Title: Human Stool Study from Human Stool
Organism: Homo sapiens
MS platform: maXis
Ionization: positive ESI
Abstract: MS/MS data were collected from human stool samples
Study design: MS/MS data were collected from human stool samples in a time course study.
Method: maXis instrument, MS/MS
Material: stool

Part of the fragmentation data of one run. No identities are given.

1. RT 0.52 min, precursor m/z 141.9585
```text
	82.944(82)
	95.033(94)
	96.042(112)
	96.959(86)
	97.012(71)
	97.965(80)
	98.027(69)
	98.972(62)
	99.026(76)
	100.929(50)
	112.019(417)
	113.029(1000)
	116.976(147)
	122.872(64)
	126.036(144)
	128.957(54)
	133.851(87)
	133.970(72)
	140.071(82)
```

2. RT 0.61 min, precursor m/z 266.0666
```text
	101.060(39)
	120.082(141)
	122.071(1000)
	123.076(61)
	124.086(50)
	126.038(48)
	129.103(50)
	132.079(43)
	136.039(81)
	144.048(619)
	145.052(72)
	146.023(39)
	146.060(41)
	149.059(53)
	150.058(56)
	150.083(64)
	160.038(58)
	162.051(67)
	164.073(42)
	166.087(89)
	176.067(46)
	178.083(47)
	190.046(42)
	194.050(60)
	220.057(46)
	229.129(45)
	232.094(53)
	248.056(105)
```

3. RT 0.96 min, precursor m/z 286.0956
```text
	118.070(341)
	129.102(463)
	134.064(226)
	134.096(285)
	135.032(357)
	136.037(431)
	138.065(335)
	143.119(242)
	146.022(363)
	148.040(236)
	153.044(239)
	154.049(245)
	156.082(230)
	158.058(232)
	160.038(559)
	172.042(229)
	174.053(323)
	178.049(309)
	178.096(309)
	190.052(445)
	206.081(292)
	212.070(250)
	222.087(317)
	240.103(301)
	250.083(403)
	268.095(1000)
	269.097(262)
	284.166(242)
```

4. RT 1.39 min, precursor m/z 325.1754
```text
	98.096(251)
	107.058(160)
	112.111(128)
	126.093(150)
	129.101(153)
	136.078(119)
	142.089(122)
	144.102(219)
	145.077(144)
	147.043(123)
	162.090(119)
	163.089(120)
	164.069(248)
	167.056(134)
	189.099(156)
	201.112(120)
	207.112(333)
	225.122(335)
	237.126(160)
	244.093(191)
	249.070(220)
	265.060(151)
	266.096(120)
	282.182(132)
	293.055(1000)
	311.064(521)
	323.159(229)
	325.178(662)
```

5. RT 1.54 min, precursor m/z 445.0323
```text
	107.079(196)
	129.101(543)
	134.058(518)
	136.038(338)
	136.077(297)
	152.069(209)
	169.087(272)
	174.088(261)
	178.047(723)
	190.015(275)
	225.064(230)
	229.153(214)
	235.070(200)
	248.051(234)
	248.110(200)
	249.103(214)
	249.990(248)
	250.097(288)
	251.053(351)
	251.977(257)
	253.117(200)
	267.988(521)
	298.105(254)
	340.015(322)
	383.028(1000)
	385.065(254)
	427.013(628)
	427.019(288)
```

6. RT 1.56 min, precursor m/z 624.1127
```text
	385.068(72)
	393.970(37)
	403.079(35)
	415.974(31)
	455.986(35)
	475.995(48)
	477.988(47)
	540.005(157)
	558.018(56)
	622.029(1000)
```

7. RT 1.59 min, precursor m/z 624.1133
```text
	331.957(32)
	351.958(33)
	385.068(59)
	393.972(42)
	413.978(65)
	447.071(61)
	455.987(61)
	475.991(62)
	477.986(79)
	540.006(151)
	541.013(32)
	558.017(37)
	622.029(1000)
```

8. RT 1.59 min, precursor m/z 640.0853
```text
	134.061(72)
	178.050(122)
	196.058(169)
	205.993(58)
	267.988(123)
	289.064(72)
	359.032(83)
	365.027(62)
	382.062(69)
	383.033(908)
	384.035(206)
	385.032(84)
	401.049(229)
	402.043(52)
	409.007(85)
	418.075(85)
	427.021(616)
	428.024(201)
	429.023(63)
	444.025(254)
	445.032(1000)
	445.120(65)
	446.036(263)
	447.035(66)
	448.089(92)
	463.042(133)
	464.059(62)
	482.972(60)
```

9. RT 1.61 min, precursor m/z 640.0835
```text
	134.060(117)
	178.050(76)
	196.063(108)
	224.006(52)
	251.981(51)
	267.993(147)
	344.041(42)
	357.041(67)
	381.037(97)
	382.028(60)
	383.031(718)
	384.036(209)
	400.027(57)
	401.043(202)
	409.015(46)
	425.025(55)
	427.021(471)
	427.079(45)
	428.026(85)
	429.007(43)
	429.039(63)
	430.091(51)
	443.035(89)
	444.022(319)
	445.033(1000)
	446.033(219)
	448.089(52)
	463.046(70)
```

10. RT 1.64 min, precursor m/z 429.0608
```text
	136.033(114)
	137.057(70)
	138.056(124)
	143.072(63)
	144.083(94)
	155.070(86)
	168.066(119)
	173.073(72)
	178.049(102)
	179.095(68)
	196.058(113)
	196.140(82)
	208.027(93)
	211.080(70)
	216.027(71)
	218.042(169)
	219.061(63)
	234.014(73)
	236.084(80)
	237.072(1000)
	243.082(106)
	245.116(75)
	275.129(71)
	351.000(77)
	355.000(69)
	364.144(61)
	364.194(65)
	372.441(62)
```

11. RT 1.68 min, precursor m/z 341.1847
```text
	111.075(126)
	128.070(140)
	130.049(132)
	135.034(184)
	138.090(129)
	144.080(166)
	148.040(153)
	150.091(253)
	156.098(157)
	162.059(143)
	166.048(138)
	172.074(135)
	173.044(136)
	174.088(197)
	178.048(135)
	196.060(160)
	197.065(147)
	201.058(157)
	208.028(127)
	211.091(177)
	212.108(149)
	226.126(236)
	229.155(149)
	238.120(126)
	248.141(119)
	266.099(141)
	276.218(132)
	341.184(1000)
```

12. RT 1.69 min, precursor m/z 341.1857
```text
	110.101(223)
	123.042(194)
	126.056(223)
	136.039(156)
	146.057(159)
	148.043(201)
	150.087(505)
	154.051(174)
	160.074(223)
	172.070(333)
	173.081(161)
	178.048(359)
	181.098(199)
	184.073(243)
	185.083(183)
	190.083(161)
	198.093(373)
	210.093(263)
	213.120(159)
	213.149(170)
	225.107(207)
	226.117(219)
	254.134(163)
	258.006(158)
	295.138(353)
	323.172(398)
	339.147(161)
	341.185(1000)
```

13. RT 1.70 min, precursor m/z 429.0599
```text
	126.054(107)
	136.037(91)
	138.055(631)
	140.068(91)
	144.075(230)
	166.050(89)
	168.068(156)
	178.053(243)
	186.079(119)
	190.018(116)
	196.062(144)
	201.128(163)
	208.026(120)
	216.033(98)
	216.099(79)
	218.041(250)
	219.063(144)
	226.038(318)
	229.154(82)
	236.088(98)
	237.073(1000)
	237.162(82)
	238.077(141)
	270.030(90)
	380.148(87)
	385.062(86)
	395.079(79)
	413.001(80)
```

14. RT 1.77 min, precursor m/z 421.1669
```text
	120.080(331)
	129.103(263)
	136.039(504)
	149.058(370)
	151.034(233)
	153.044(204)
	154.048(241)
	164.071(265)
	166.081(216)
	178.050(1000)
	179.052(206)
	181.094(230)
	195.072(230)
	196.060(376)
	208.030(247)
	212.104(202)
	224.090(360)
	225.097(247)
	226.069(220)
	227.094(477)
	228.103(191)
	274.189(204)
	347.132(296)
	353.173(193)
	358.186(195)
	403.160(208)
	405.146(202)
	421.170(912)
```

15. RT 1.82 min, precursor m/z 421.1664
```text
	118.087(102)
	136.040(191)
	140.078(108)
	149.059(155)
	178.050(447)
	180.066(138)
	195.081(119)
	196.061(524)
	209.067(128)
	215.131(154)
	218.041(199)
	223.036(107)
	224.101(125)
	226.108(266)
	227.088(1000)
	230.044(264)
	259.050(108)
	276.143(151)
	291.138(127)
	338.133(123)
	347.136(132)
	357.199(106)
	361.154(111)
	386.086(102)
	403.154(184)
	405.240(127)
	419.093(106)
	421.169(968)
```

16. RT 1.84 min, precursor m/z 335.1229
```text
	120.074(168)
	142.084(152)
	144.078(182)
	150.051(207)
	164.985(243)
	165.036(171)
	178.995(150)
	180.980(293)
	196.004(377)
	205.989(1000)
	206.993(230)
	208.973(201)
	209.977(170)
	220.130(183)
	221.979(164)
	223.999(826)
	225.002(284)
	225.999(218)
	228.002(308)
	242.012(170)
	249.980(306)
	267.993(593)
	268.988(239)
	269.996(156)
	299.105(359)
	317.118(330)
	318.108(150)
	335.122(239)
```

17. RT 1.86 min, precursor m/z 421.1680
```text
	110.070(160)
	136.073(105)
	144.080(214)
	148.060(154)
	149.061(184)
	163.040(107)
	178.047(281)
	196.058(302)
	197.062(162)
	206.078(124)
	212.112(123)
	217.101(198)
	218.038(145)
	223.025(153)
	226.103(119)
	227.088(1000)
	229.055(111)
	230.044(208)
	237.074(115)
	243.083(104)
	248.095(146)
	278.167(123)
	347.127(122)
	402.183(109)
	403.160(104)
	419.131(106)
	419.161(124)
	421.169(810)
```

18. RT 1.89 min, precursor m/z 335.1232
```text
	131.977(216)
	136.041(275)
	136.075(196)
	140.106(173)
	147.988(180)
	150.055(333)
	164.972(187)
	178.052(602)
	180.982(560)
	194.997(204)
	196.004(449)
	196.054(304)
	205.990(1000)
	208.026(182)
	221.982(187)
	222.996(195)
	223.999(807)
	235.997(213)
	249.980(469)
	252.013(200)
	267.991(640)
	268.989(215)
	270.002(267)
	300.081(182)
	301.088(176)
	317.114(320)
	319.119(200)
	335.122(209)
```

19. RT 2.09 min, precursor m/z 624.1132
```text
	208.026(40)
	226.040(40)
	234.007(48)
	252.015(41)
	270.028(57)
	385.070(122)
	393.964(44)
	403.082(44)
	413.979(40)
	429.058(30)
	447.068(62)
	455.984(49)
	475.989(42)
	477.988(93)
	540.005(167)
	541.011(38)
	558.016(98)
	622.027(1000)
```

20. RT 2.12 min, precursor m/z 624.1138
```text
	178.047(31)
	196.060(39)
	270.028(42)
	359.092(43)
	385.070(107)
	393.973(31)
	403.076(57)
	413.976(33)
	429.058(42)
	447.070(58)
	455.989(34)
	457.975(40)
	475.994(39)
	477.988(60)
	540.006(123)
	541.005(35)
	558.011(45)
	622.029(1000)
```

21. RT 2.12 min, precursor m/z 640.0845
```text
	134.057(56)
	178.047(120)
	196.059(151)
	251.982(42)
	267.988(126)
	269.989(55)
	354.027(44)
	373.046(45)
	374.052(51)
	381.037(95)
	382.030(75)
	383.032(1000)
	384.033(208)
	400.033(64)
	401.042(149)
	402.044(131)
	409.011(75)
	415.071(55)
	425.022(44)
	426.018(60)
	427.021(646)
	428.024(142)
	429.033(47)
	443.038(68)
	444.026(366)
	445.033(909)
	446.036(245)
	447.038(42)
```

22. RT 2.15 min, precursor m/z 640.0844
```text
	134.060(142)
	178.050(112)
	196.059(111)
	205.989(102)
	267.988(135)
	268.992(49)
	269.989(66)
	341.017(47)
	354.025(61)
	374.055(47)
	381.034(62)
	382.030(91)
	383.030(748)
	384.034(280)
	385.025(51)
	386.017(45)
	401.043(186)
	409.006(69)
	425.019(58)
	427.021(551)
	428.024(124)
	443.037(127)
	444.025(257)
	445.031(1000)
	446.033(175)
	447.032(82)
	463.042(104)
	464.038(59)
```

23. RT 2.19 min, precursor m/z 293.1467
```text
	119.047(188)
	147.042(1000)
	148.046(148)
	178.049(47)
```

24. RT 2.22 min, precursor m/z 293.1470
```text
	119.048(190)
	147.043(1000)
	148.046(136)
	205.989(37)
```

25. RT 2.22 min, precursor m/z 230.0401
```text
	117.059(49)
	118.067(94)
	127.053(85)
	130.063(156)
	131.063(57)
	136.033(52)
	139.053(43)
	142.067(49)
	143.072(771)
	144.077(191)
	146.058(188)
	154.063(113)
	155.068(72)
	156.080(184)
	157.089(197)
	158.025(52)
	158.094(1000)
	159.097(157)
	167.073(109)
	168.079(370)
	169.082(129)
	170.059(58)
	172.071(58)
	188.067(101)
	196.072(114)
	204.101(53)
	212.033(117)
	214.078(52)
```

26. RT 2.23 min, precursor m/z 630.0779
```text
	140.173(143)
	152.068(152)
	178.048(1000)
	196.029(308)
	196.059(471)
	215.136(133)
	231.112(152)
	240.021(380)
	241.013(133)
	243.070(208)
	279.071(139)
	285.087(178)
	288.135(136)
	340.203(178)
	374.115(210)
	389.086(149)
	397.670(133)
	407.067(136)
	415.069(381)
	421.167(173)
	432.710(141)
	434.126(139)
	434.183(139)
	482.983(205)
	483.979(139)
	500.980(139)
	526.193(162)
	628.243(168)
```

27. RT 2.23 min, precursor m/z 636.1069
```text
	116.080(87)
	134.060(109)
	136.038(126)
	178.049(218)
	196.059(234)
	224.001(84)
	246.007(133)
	249.976(106)
	264.014(153)
	267.987(273)
	282.024(83)
	355.034(121)
	381.032(294)
	382.032(124)
	383.028(1000)
	383.097(89)
	400.035(86)
	401.040(300)
	409.006(189)
	419.168(97)
	425.023(209)
	426.007(110)
	427.018(604)
	441.054(118)
	443.030(172)
	444.022(618)
	445.027(852)
	463.032(159)
```

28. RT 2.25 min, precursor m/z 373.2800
```text
	110.080(289)
	129.102(791)
	134.113(154)
	140.035(154)
	148.038(246)
	152.093(165)
	152.142(205)
	160.042(289)
	164.065(179)
	165.110(154)
	169.064(162)
	178.048(1000)
	194.081(197)
	197.163(761)
	199.187(188)
	218.083(212)
	228.060(192)
	242.189(218)
	254.063(209)
	260.200(218)
	262.054(190)
	274.157(165)
	356.146(194)
	356.191(165)
	357.139(162)
	371.143(276)
	371.175(393)
	373.277(175)
```

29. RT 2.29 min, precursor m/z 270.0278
```text
	94.065(441)
	97.030(341)
	98.096(354)
	110.074(332)
	114.060(473)
	120.044(586)
	120.080(509)
	123.119(354)
	135.045(736)
	136.075(1000)
	138.090(350)
	146.018(345)
	150.054(323)
	151.126(345)
	153.039(468)
	154.086(900)
	164.032(354)
	165.042(636)
	168.068(314)
	176.107(341)
	178.052(450)
	179.084(332)
	192.104(323)
	194.046(327)
	206.131(336)
	226.037(495)
	252.902(323)
	253.158(345)
```

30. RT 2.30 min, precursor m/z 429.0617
```text
	130.063(170)
	130.085(91)
	136.081(119)
	138.055(348)
	143.075(93)
	144.063(164)
	157.130(102)
	158.094(1000)
	159.097(334)
	160.105(115)
	168.077(170)
	178.048(242)
	188.070(405)
	189.075(90)
	196.061(192)
	208.025(95)
	214.086(618)
	215.089(126)
	226.040(94)
	229.150(125)
	231.112(794)
	231.151(92)
	232.115(229)
	234.008(89)
	265.129(109)
	395.092(98)
	410.118(90)
	413.101(115)
```

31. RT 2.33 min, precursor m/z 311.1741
```text
	136.038(895)
	137.042(199)
	146.058(241)
	147.062(249)
	148.038(246)
	150.054(158)
	162.088(168)
	178.049(1000)
	190.017(790)
	192.101(183)
	196.060(490)
	205.989(321)
	208.027(763)
	208.097(495)
	209.073(168)
	217.096(237)
	218.079(250)
	223.999(182)
	224.043(157)
	226.037(594)
	232.096(172)
	234.114(151)
	236.089(287)
	260.094(321)
	270.029(160)
	294.169(184)
	297.048(190)
	311.175(578)
```

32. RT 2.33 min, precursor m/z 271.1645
```text
	98.095(86)
	100.074(78)
	108.047(102)
	108.080(93)
	120.077(95)
	122.030(80)
	130.065(92)
	130.084(99)
	136.035(96)
	136.074(220)
	137.075(91)
	141.082(132)
	154.086(197)
	159.094(76)
	162.137(68)
	170.082(100)
	171.115(109)
	177.022(70)
	178.047(143)
	182.003(77)
	198.060(91)
	202.047(76)
	210.055(71)
	211.120(85)
	212.201(80)
	226.039(115)
	255.118(117)
	271.165(1000)
```

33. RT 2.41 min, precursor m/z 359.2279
```text
	129.062(290)
	132.099(282)
	136.042(216)
	138.091(406)
	143.118(257)
	148.039(437)
	150.057(233)
	156.104(247)
	157.102(271)
	166.051(288)
	182.127(278)
	183.112(610)
	184.115(239)
	196.061(206)
	196.142(688)
	197.127(394)
	198.103(218)
	200.142(306)
	201.124(1000)
	204.107(220)
	209.087(214)
	226.124(222)
	237.123(224)
	257.067(218)
	262.116(273)
	267.145(206)
	324.138(210)
	325.088(245)
```

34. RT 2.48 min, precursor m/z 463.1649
```text
	107.050(323)
	120.079(306)
	122.071(911)
	123.076(419)
	128.068(222)
	129.100(385)
	136.041(353)
	139.098(222)
	167.091(512)
	176.090(212)
	178.050(238)
	179.080(206)
	191.119(216)
	194.078(204)
	196.060(282)
	205.053(202)
	215.095(204)
	215.139(365)
	234.014(212)
	237.055(206)
	243.043(319)
	252.079(206)
	269.104(373)
	277.113(258)
	279.074(220)
	280.067(226)
	313.140(204)
	463.167(1000)
```

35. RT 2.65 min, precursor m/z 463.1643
```text
	115.022(121)
	120.080(108)
	122.071(1000)
	123.077(542)
	124.086(90)
	129.102(104)
	136.078(97)
	139.097(209)
	158.098(81)
	159.114(169)
	160.115(85)
	172.073(85)
	175.090(105)
	178.049(93)
	182.085(83)
	185.129(135)
	187.107(92)
	191.127(212)
	201.128(98)
	215.136(145)
	217.081(93)
	219.120(175)
	228.135(83)
	231.112(81)
	237.065(99)
	246.082(85)
	405.162(85)
	463.164(803)
```

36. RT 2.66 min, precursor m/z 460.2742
```text
	115.021(193)
	120.083(142)
	122.071(848)
	123.079(594)
	136.079(241)
	139.098(171)
	149.083(165)
	150.062(140)
	157.132(142)
	159.113(1000)
	161.092(140)
	167.089(142)
	170.114(162)
	180.060(139)
	185.127(275)
	187.106(467)
	199.108(143)
	206.126(165)
	210.067(196)
	214.082(223)
	219.124(133)
	229.094(150)
	257.111(144)
	300.190(200)
	341.259(148)
	362.160(160)
	386.120(140)
	443.149(150)
```

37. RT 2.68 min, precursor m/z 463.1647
```text
	115.020(182)
	122.071(979)
	123.078(393)
	132.099(109)
	136.073(115)
	139.097(214)
	157.133(98)
	159.113(345)
	167.091(141)
	183.114(97)
	185.131(161)
	185.165(117)
	186.128(94)
	187.107(525)
	187.144(117)
	201.114(102)
	215.083(100)
	219.127(95)
	221.138(88)
	223.111(96)
	223.148(116)
	235.067(110)
	237.054(140)
	243.052(94)
	244.141(94)
	279.065(182)
	318.112(88)
	463.165(1000)
```

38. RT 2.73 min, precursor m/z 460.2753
```text
	115.021(271)
	120.081(222)
	122.071(1000)
	123.077(624)
	129.100(463)
	136.075(249)
	139.098(233)
	155.084(184)
	157.132(176)
	159.079(161)
	159.113(854)
	161.093(232)
	162.056(148)
	185.127(302)
	185.164(179)
	187.106(649)
	187.142(285)
	191.127(145)
	200.136(144)
	201.122(208)
	216.130(163)
	219.122(162)
	223.163(142)
	300.195(262)
	377.143(143)
	443.116(155)
	458.148(147)
	458.189(189)
```

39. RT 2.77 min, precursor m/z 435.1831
```text
	120.080(597)
	129.101(328)
	136.076(421)
	148.070(253)
	150.089(283)
	158.094(343)
	159.090(232)
	164.035(238)
	167.080(225)
	172.099(247)
	173.132(455)
	179.118(277)
	195.076(828)
	206.078(260)
	214.087(234)
	223.070(616)
	252.098(268)
	267.168(223)
	273.116(225)
	278.066(240)
	287.106(318)
	312.145(223)
	361.144(328)
	368.198(232)
	391.143(333)
	419.155(285)
	432.196(225)
	435.182(1000)
```

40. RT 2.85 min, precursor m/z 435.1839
```text
	110.071(197)
	120.079(170)
	129.101(324)
	136.077(228)
	147.113(164)
	154.047(172)
	171.077(227)
	187.143(224)
	194.122(186)
	196.063(216)
	202.096(168)
	215.139(157)
	217.119(166)
	219.068(174)
	223.072(155)
	232.134(160)
	235.113(156)
	250.106(155)
	251.102(155)
	278.123(185)
	287.102(190)
	287.135(177)
	361.145(360)
	384.115(159)
	418.159(183)
	433.174(179)
	433.227(174)
	435.181(1000)
```

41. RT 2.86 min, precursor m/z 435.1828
```text
	110.072(205)
	112.085(186)
	120.084(324)
	129.102(429)
	136.073(443)
	137.073(209)
	162.051(184)
	163.038(194)
	166.090(183)
	169.127(172)
	181.090(209)
	191.079(207)
	199.055(184)
	207.068(175)
	219.115(175)
	223.072(236)
	236.154(172)
	241.098(188)
	244.126(186)
	247.052(183)
	291.137(173)
	293.120(180)
	295.108(183)
	306.150(178)
	361.143(343)
	399.147(173)
	418.161(259)
	435.184(1000)
```

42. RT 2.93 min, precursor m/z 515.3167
```text
	104.050(145)
	129.098(215)
	146.056(145)
	151.035(191)
	163.040(162)
	169.130(202)
	171.112(151)
	171.149(252)
	183.109(198)
	185.092(148)
	189.121(170)
	195.075(205)
	197.125(372)
	198.129(147)
	199.145(202)
	200.138(514)
	211.141(174)
	215.137(251)
	217.119(442)
	228.133(1000)
	229.139(155)
	233.146(168)
	235.106(180)
	240.078(146)
	282.183(148)
	299.209(320)
	316.184(156)
	327.204(415)
```

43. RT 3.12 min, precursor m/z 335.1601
```text
	101.060(77)
	105.071(55)
	119.051(62)
	120.082(233)
	134.060(59)
	135.054(226)
	142.079(82)
	155.116(58)
	170.062(50)
	171.094(72)
	185.114(54)
	189.101(51)
	191.121(63)
	200.068(50)
	203.055(63)
	217.101(67)
	222.047(52)
	233.130(70)
	235.108(944)
	236.109(178)
	254.164(58)
	270.110(52)
	273.116(67)
	273.160(65)
	275.140(71)
	287.120(66)
	333.150(53)
	335.160(1000)
```

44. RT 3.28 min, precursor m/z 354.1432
```text
	110.070(262)
	120.083(192)
	122.062(242)
	124.072(293)
	130.064(512)
	131.068(248)
	134.059(275)
	136.076(262)
	150.055(552)
	152.069(627)
	155.068(201)
	163.088(381)
	168.061(262)
	171.152(217)
	181.169(229)
	207.077(192)
	225.090(404)
	249.100(259)
	267.114(222)
	275.120(311)
	277.095(279)
	292.144(251)
	293.090(236)
	293.125(192)
	321.086(1000)
	339.098(769)
	352.180(201)
	352.208(360)
```

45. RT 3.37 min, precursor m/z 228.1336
```text
	127.055(35)
	153.057(79)
	154.065(534)
	155.064(68)
	180.067(33)
	181.075(1000)
	182.078(192)
	199.087(451)
	200.090(151)
	209.070(41)
```

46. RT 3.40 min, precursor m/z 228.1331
```text
	62.028(39)
	107.061(45)
	124.162(34)
	126.055(70)
	127.055(83)
	128.054(36)
	130.066(37)
	134.083(35)
	136.044(39)
	136.081(44)
	141.054(51)
	145.062(67)
	147.119(65)
	153.058(52)
	154.064(493)
	155.065(154)
	160.038(33)
	162.063(33)
	168.075(35)
	172.077(40)
	179.001(34)
	180.068(50)
	181.075(1000)
	182.080(209)
	199.086(397)
	200.088(130)
	201.096(36)
	209.068(75)
```

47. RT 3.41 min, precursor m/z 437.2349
```text
	102.054(46)
	110.070(65)
	114.104(69)
	116.068(59)
	119.082(57)
	120.080(105)
	129.101(71)
	141.068(47)
	146.099(50)
	154.051(65)
	173.066(51)
	175.090(63)
	176.067(58)
	190.044(49)
	201.054(59)
	206.118(51)
	209.085(47)
	220.097(55)
	233.131(57)
	239.126(48)
	244.102(47)
	265.137(51)
	268.136(48)
	274.128(51)
	293.151(58)
	408.154(51)
	435.177(66)
	437.235(1000)
```

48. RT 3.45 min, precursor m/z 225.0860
```text
	52.905(74)
	106.037(75)
	117.060(79)
	120.045(97)
	126.052(96)
	128.049(134)
	130.062(101)
	132.045(77)
	135.042(129)
	135.079(79)
	138.106(77)
	140.080(76)
	143.080(135)
	148.072(83)
	152.105(93)
	154.064(356)
	154.102(84)
	155.052(150)
	156.023(92)
	159.097(122)
	160.147(76)
	179.063(116)
	181.076(1000)
	181.998(76)
	188.878(73)
	199.087(500)
	207.130(81)
	209.145(76)
```

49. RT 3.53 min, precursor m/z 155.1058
```text
	92.048(135)
	95.964(93)
	97.989(111)
	100.971(147)
	108.043(1000)
	108.976(93)
	109.048(167)
	110.051(98)
	110.068(92)
	128.062(98)
	131.012(71)
	136.039(617)
	137.038(90)
	143.003(88)
	151.045(55)
	152.014(86)
```

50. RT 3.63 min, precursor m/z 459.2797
```text
	112.076(260)
	129.101(241)
	133.088(351)
	136.076(225)
	165.069(271)
	169.132(217)
	183.107(232)
	197.125(215)
	199.180(304)
	201.090(272)
	201.121(350)
	213.079(260)
	215.140(486)
	216.096(278)
	223.065(240)
	229.118(435)
	238.114(212)
	243.148(245)
	283.095(1000)
	297.115(236)
	309.174(212)
	325.106(263)
	343.116(235)
	371.111(286)
	423.118(217)
	441.118(256)
	442.193(210)
	456.163(220)
```

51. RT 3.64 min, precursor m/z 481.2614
```text
	102.055(22)
	108.047(20)
	110.071(20)
	120.080(33)
	129.102(30)
	136.077(32)
	148.041(22)
	156.009(112)
	159.090(20)
	177.053(22)
	180.100(27)
	181.059(24)
	187.107(27)
	191.084(19)
	193.099(19)
	199.180(20)
	201.122(25)
	212.139(19)
	223.150(20)
	249.127(27)
	281.064(19)
	285.018(49)
	288.198(18)
	443.127(18)
	463.189(24)
	464.146(18)
	479.156(18)
	481.261(1000)
```
